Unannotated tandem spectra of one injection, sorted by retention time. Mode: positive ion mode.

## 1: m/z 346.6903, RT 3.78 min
# M/Z;INTENSITY
89.055;100
99.039;62
133.079;58
87.040;58
111.039;45
155.063;29
69.030;23
83.045;23
122.059;22
305.143;20
129.048;19
303.127;19
144.071;18
125.054;15
331.156;14
100.046;14
261.118;13
137.053;12
177.104;11
131.064;11
287.133;10
173.072;10
113.054;9
73.024;7
78.035;7
199.088;7
243.112;7
85.023;7
147.030;7
175.089;6
217.093;6
259.103;6
109.060;6
95.045;6
151.089;5
239.139;5

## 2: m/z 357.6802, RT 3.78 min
# M/Z;INTENSITY
89.056;100
335.138;98
251.068;94
99.040;81
207.045;80
161.058;71
277.082;69
233.058;64
133.080;56
305.141;56
303.127;53
111.039;53
163.020;52
331.157;52
87.040;50
183.069;45
347.150;43
313.126;39
261.118;38
349.166;37
260.098;36
181.030;33
139.046;30
155.063;30
69.030;29
321.106;28
189.034;27
238.086;27
83.045;27
282.110;26
182.062;25
160.049;23
177.105;23
259.102;22
174.065;21
145.009;18

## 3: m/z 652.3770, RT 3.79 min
# M/Z;INTENSITY
133.080;100
89.055;54
177.104;44
635.352;26
652.377;15
221.128;10
636.355;9
134.083;8
87.040;6
131.064;6
175.088;6
265.152;5
178.107;5
309.176;3
90.059;3
353.199;2

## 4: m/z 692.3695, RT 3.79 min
# M/Z;INTENSITY
133.080;100
89.055;51
675.344;48
177.104;39
155.063;34
676.348;17
87.040;17
692.370;16
111.038;16
99.039;16
173.073;11
131.064;10
199.087;10
287.135;9
175.088;9
305.144;9
125.054;8
261.121;8
221.128;8
243.111;8
134.083;8
129.048;7
239.138;7
195.113;6
137.053;6
217.096;6
349.168;6
331.159;6
283.161;5
393.191;5
178.108;4
677.350;4
631.319;4
156.066;4
375.183;4
151.089;4

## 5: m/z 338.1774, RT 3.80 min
# M/Z;INTENSITY
251.068;100
207.045;82
89.055;75
277.082;73
233.058;68
315.142;58
133.079;45
163.020;41
161.058;39
87.039;37
111.038;36
196.077;31
321.107;31
99.039;31
174.065;31
218.090;30
189.033;28
293.131;26
181.030;25
183.069;24
205.081;22
177.105;21
145.011;20
122.060;17
240.101;17
225.054;16
69.030;16
139.047;15
83.044;14
155.063;14
73.025;13
252.071;12
129.047;12
227.094;12
125.054;11
303.094;11

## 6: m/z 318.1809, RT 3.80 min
# M/Z;INTENSITY
89.055;100
133.080;49
73.025;37
102.062;15
124.074;12
87.040;11
80.051;10
58.040;8
177.103;8
90.058;6
111.066;3
71.046;3
134.081;3
74.028;2
115.070;2

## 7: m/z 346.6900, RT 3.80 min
# M/Z;INTENSITY
147.031;100
205.006;46
249.030;41
160.038;40
138.026;39
178.991;31
222.009;26
293.055;25
182.050;24
337.077;18
89.055;18
248.024;16
148.031;15
207.005;13
139.027;12
161.038;11
99.039;11
231.019;11
223.015;10
160.982;10
204.061;10
263.044;10
149.029;9
87.039;9
292.047;9
111.039;8
219.020;7
191.999;7
140.024;7
176.975;7
116.958;7
134.968;7
251.029;6
202.991;6
162.037;6
180.991;6

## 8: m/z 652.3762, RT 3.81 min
# M/Z;INTENSITY
133.079;100
89.055;60
177.104;41
635.351;21
652.377;12
221.128;9
134.083;8
636.354;8
87.040;6
175.088;6
131.064;5
178.107;4
265.152;4
309.175;3
90.058;3
353.200;2

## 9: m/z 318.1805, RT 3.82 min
# M/Z;INTENSITY
89.055;100
133.079;63
73.024;53
102.063;17
80.050;14
177.104;13
124.074;9
87.040;8
135.075;6
106.060;6
90.057;6
134.082;5
58.040;5
111.065;4
107.064;3
99.039;3
74.027;3
146.086;3
71.045;3
107.079;3

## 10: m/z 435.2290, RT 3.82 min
# M/Z;INTENSITY
89.055;100
133.079;94
155.063;54
111.038;47
87.040;26
177.103;23
243.110;23
137.053;22
199.086;21
99.039;18
95.044;17
113.054;17
195.113;12
83.045;11
287.134;11
432.192;11
432.692;10
151.089;9
401.173;8
175.088;8
349.163;7
239.138;7
81.029;7
131.064;6
127.069;6
283.161;6
73.024;6
153.047;6
393.190;6
277.080;6
251.068;5
129.048;5
200.092;5
331.160;5
156.065;5
90.059;5

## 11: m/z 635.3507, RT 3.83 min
# M/Z;INTENSITY
133.079;100
89.055;70
177.103;34
87.039;9
134.082;9
131.064;6
175.087;5
221.128;5
178.107;4
90.058;3
635.350;3

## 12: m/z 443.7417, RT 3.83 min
# M/Z;INTENSITY
133.079;100
89.055;96
155.063;56
111.038;56
87.039;37
177.104;30
199.085;23
349.165;22
305.142;22
195.114;20
113.054;20
137.053;19
95.044;18
393.190;17
99.038;16
379.162;16
261.118;15
243.111;15
151.089;13
83.045;13
81.029;12
287.134;11
173.071;11
437.213;11
217.094;11
125.054;9
175.087;9
103.033;8
239.135;8
331.158;8
129.047;8
90.059;8
73.025;7
283.160;7
131.064;7
134.083;6

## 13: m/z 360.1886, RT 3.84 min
# M/Z;INTENSITY
89.055;100
99.039;68
87.039;66
111.038;56
133.079;55
155.063;32
83.045;31
122.059;25
69.030;23
129.048;21
125.053;15
100.045;14
73.025;12
144.070;12
177.104;11
199.087;10
173.073;10
113.054;9
137.052;9
109.058;9
78.035;9
131.064;8
175.088;6
95.044;5
85.025;5
261.118;5
90.059;5
81.029;4
112.041;4
127.068;4
107.064;4
134.082;4
81.065;4
151.088;3
156.065;3
166.083;3

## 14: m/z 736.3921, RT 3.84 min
# M/Z;INTENSITY
133.079;100
719.367;51
89.055;46
177.103;43
155.063;32
736.392;27
720.370;21
87.039;16
111.038;15
99.039;14
173.072;11
131.064;10
199.087;9
305.144;9
175.088;9
287.134;9
221.128;9
261.120;8
125.053;8
134.083;8
243.110;8
129.048;7
349.168;6
217.097;6
331.158;6
721.373;6
239.137;6
393.192;5
283.161;5
137.053;5
195.114;5
178.107;4
375.182;4
437.215;4
675.343;4
265.152;3

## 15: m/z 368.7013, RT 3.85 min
# M/Z;INTENSITY
89.055;100
133.079;72
87.040;71
99.039;70
111.038;49
155.062;38
122.059;29
69.030;25
147.031;25
129.049;22
100.046;20
125.053;19
83.045;19
144.071;16
177.104;16
261.120;14
347.150;14
305.142;14
331.156;13
249.029;12
349.165;12
131.063;11
173.072;11
205.005;11
160.038;11
303.126;10
73.025;9
138.026;9
175.088;9
182.051;8
137.053;8
113.054;8
287.133;7
151.088;7
95.044;7
178.990;6

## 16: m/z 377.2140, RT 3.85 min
# M/Z;INTENSITY
89.055;100
133.079;71
87.039;53
99.038;47
111.038;39
155.063;35
251.067;27
122.059;27
357.149;26
347.149;25
305.142;23
375.179;23
177.103;22
349.167;22
331.157;22
83.045;21
69.030;21
277.082;20
129.048;19
207.044;18
161.058;18
261.118;18
303.125;17
260.097;15
125.053;13
287.131;13
144.071;12
233.059;12
335.138;11
131.063;11
173.072;10
238.084;10
357.651;10
282.108;9
100.046;9
183.069;9

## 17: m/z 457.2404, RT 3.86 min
# M/Z;INTENSITY
133.079;100
89.055;90
111.038;43
155.063;37
87.039;31
199.086;23
177.104;23
137.053;22
454.202;19
99.039;18
243.111;16
287.134;15
95.044;15
113.054;13
454.704;12
151.089;10
195.113;10
125.054;8
83.045;8
81.029;7
157.077;7
134.083;7
131.063;7
239.136;6
331.158;6
283.162;6
73.025;5
175.088;5
107.065;5
156.066;5
349.166;5
127.069;5
109.061;4
217.095;4
393.190;4
90.058;4

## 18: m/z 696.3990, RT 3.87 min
# M/Z;INTENSITY
133.079;100
89.055;53
177.103;44
679.373;23
696.399;18
221.127;10
680.377;9
134.083;8
87.040;7
131.064;6
175.088;6
265.151;5
178.107;5
309.175;4
90.058;3
353.198;3
219.112;2

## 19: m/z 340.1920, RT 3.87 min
# M/Z;INTENSITY
89.055;100
133.079;62
73.025;42
102.063;25
177.104;18
124.075;14
80.051;13
87.039;12
58.039;7
111.068;6
90.059;5
134.083;3
74.028;3
107.064;3
71.046;2

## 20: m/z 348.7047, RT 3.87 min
# M/Z;INTENSITY
89.055;100
133.079;63
73.025;23
177.103;20
102.063;15
124.074;15
87.039;14
80.050;10
90.058;4
58.039;3
134.083;3
221.129;3
131.062;2
146.087;2
107.065;2

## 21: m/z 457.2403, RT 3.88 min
# M/Z;INTENSITY
89.055;100
133.079;98
111.038;39
155.062;33
87.040;28
177.103;21
243.110;16
137.053;15
454.201;14
195.112;14
199.087;13
95.044;12
99.039;11
113.053;10
287.134;10
131.064;9
151.089;9
454.702;8
83.045;7
73.025;7
175.087;7
239.137;7
331.159;6
81.030;5
134.082;5
127.069;5
157.078;5
90.058;5
129.049;4
305.141;4
393.190;4
156.066;4
283.161;4
107.064;4
125.054;4
109.058;3

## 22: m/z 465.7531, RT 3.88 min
# M/Z;INTENSITY
133.079;100
89.055;94
111.038;42
155.062;41
177.103;27
87.039;24
349.165;20
199.087;17
393.189;17
95.044;16
261.117;15
243.110;15
305.141;14
195.113;14
99.038;14
437.210;13
113.053;12
151.089;12
239.138;12
137.053;11
217.095;11
287.133;11
131.064;9
175.088;8
331.157;7
375.183;7
283.161;7
90.059;7
134.083;7
103.034;7
81.029;6
173.070;6
327.185;6
83.045;6
107.064;5
125.053;5

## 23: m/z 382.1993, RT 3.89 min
# M/Z;INTENSITY
89.055;100
99.038;63
133.079;62
87.039;53
111.038;49
155.062;36
122.059;26
83.044;25
69.030;22
129.048;21
100.046;18
125.053;17
177.102;15
144.071;15
73.024;12
131.063;9
113.053;9
199.086;9
137.052;8
109.059;8
78.034;8
173.071;7
90.057;6
85.024;5
151.089;5
95.044;5
175.088;5
261.120;4
166.084;4
102.063;4
127.068;4
107.064;3
156.067;3
134.083;3
88.043;3
81.065;3

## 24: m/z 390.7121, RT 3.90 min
# M/Z;INTENSITY
89.055;100
133.079;76
99.039;55
87.039;54
111.038;45
155.062;39
122.059;26
177.103;20
83.044;19
69.030;19
129.047;18
144.071;18
125.053;14
173.072;11
349.165;11
100.046;11
305.140;11
137.053;10
131.064;10
347.149;10
175.087;9
261.119;9
331.156;9
199.086;8
375.178;8
73.024;7
113.054;7
303.123;7
90.058;6
78.034;5
166.082;5
287.134;5
95.044;5
151.089;5
217.096;5
102.063;5

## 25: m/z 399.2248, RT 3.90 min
# M/Z;INTENSITY
89.055;100
133.079;91
99.039;48
87.039;43
111.038;39
155.063;32
177.103;26
122.059;22
391.173;21
144.071;20
347.147;19
129.048;18
349.164;18
305.140;17
83.044;16
375.179;16
379.159;16
393.188;15
303.125;14
261.118;14
69.030;14
100.047;13
331.155;13
251.067;13
173.072;11
131.063;11
277.082;10
166.083;10
175.088;10
125.053;9
207.042;9
287.131;9
199.086;9
217.095;7
161.057;7
137.052;7

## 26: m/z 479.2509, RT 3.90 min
# M/Z;INTENSITY
133.079;100
89.055;96
111.038;42
155.062;38
87.039;29
177.103;25
199.086;21
476.212;20
137.053;19
243.110;16
99.039;16
95.044;15
195.113;13
287.134;13
113.053;12
476.713;11
134.083;9
151.089;9
239.135;9
131.063;8
331.156;8
81.029;7
83.044;6
175.088;6
393.188;6
157.078;6
91.042;5
349.162;5
90.058;5
283.160;5
173.072;5
477.213;5
73.024;5
125.052;5
107.065;5
156.066;4

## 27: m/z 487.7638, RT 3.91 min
# M/Z;INTENSITY
133.079;100
89.055;86
111.038;34
155.062;33
177.103;29
87.039;26
199.086;23
243.110;19
137.052;18
195.112;18
349.164;16
305.140;14
113.054;13
287.134;13
151.088;13
239.136;13
393.187;13
261.118;12
95.044;12
217.094;12
99.039;10
131.064;10
437.212;10
173.070;9
331.158;9
134.082;9
283.161;7
175.088;7
81.030;6
157.077;6
73.024;5
327.184;5
109.059;5
83.045;5
90.058;5
129.046;5

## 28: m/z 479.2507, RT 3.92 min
# M/Z;INTENSITY
89.055;100
133.079;84
111.038;33
155.062;32
87.039;29
177.103;23
137.053;17
95.044;15
199.085;14
243.110;13
476.213;13
99.038;12
113.053;11
195.113;10
131.063;9
287.133;9
151.089;8
476.713;7
134.083;7
83.044;7
239.137;6
73.024;6
331.158;6
125.053;6
175.087;5
81.029;5
90.059;5
477.213;5
393.186;5
283.159;5
109.058;4
127.068;4
91.042;4
327.184;4
157.078;4
375.180;3

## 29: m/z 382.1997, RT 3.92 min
# M/Z;INTENSITY
89.055;100
133.079;79
177.103;34
87.039;18
99.039;17
111.037;14
251.067;14
277.081;13
102.062;12
73.025;12
155.063;10
207.043;10
233.058;10
134.082;10
144.070;9
359.163;9
122.058;8
129.047;7
124.075;7
90.058;6
131.063;6
218.087;6
321.104;6
196.076;6
80.050;6
240.100;5
83.045;5
221.126;5
100.045;5
69.029;5
178.106;4
161.057;4
174.064;4
163.020;4

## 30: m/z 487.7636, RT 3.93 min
# M/Z;INTENSITY
133.079;100
89.055;84
111.038;31
177.103;30
155.062;27
87.039;25
199.086;17
349.164;17
195.113;17
393.188;16
243.110;14
137.052;14
305.142;13
151.088;13
239.137;13
437.211;13
287.133;11
95.044;11
113.053;11
99.038;10
261.117;10
217.093;10
175.088;8
134.082;8
283.159;7
331.156;7
131.063;6
327.185;5
73.025;5
173.070;5
375.180;5
481.233;5
371.205;5
129.047;5
156.066;4
477.202;4

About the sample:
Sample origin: Leptospira
Instrument: maXis
Study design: Leptospira were grown in two media, EMJH and a minimal medium (MM), and extracted at different culture volumes to optimize extraction. Metabolite profiles are compared across media and volumes, with blank injections as controls.
Method: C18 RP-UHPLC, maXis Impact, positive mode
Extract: 40 mL culture volume extracted
Medium: minimal medium (MM)
Keywords: seed grants, leptospira
Repository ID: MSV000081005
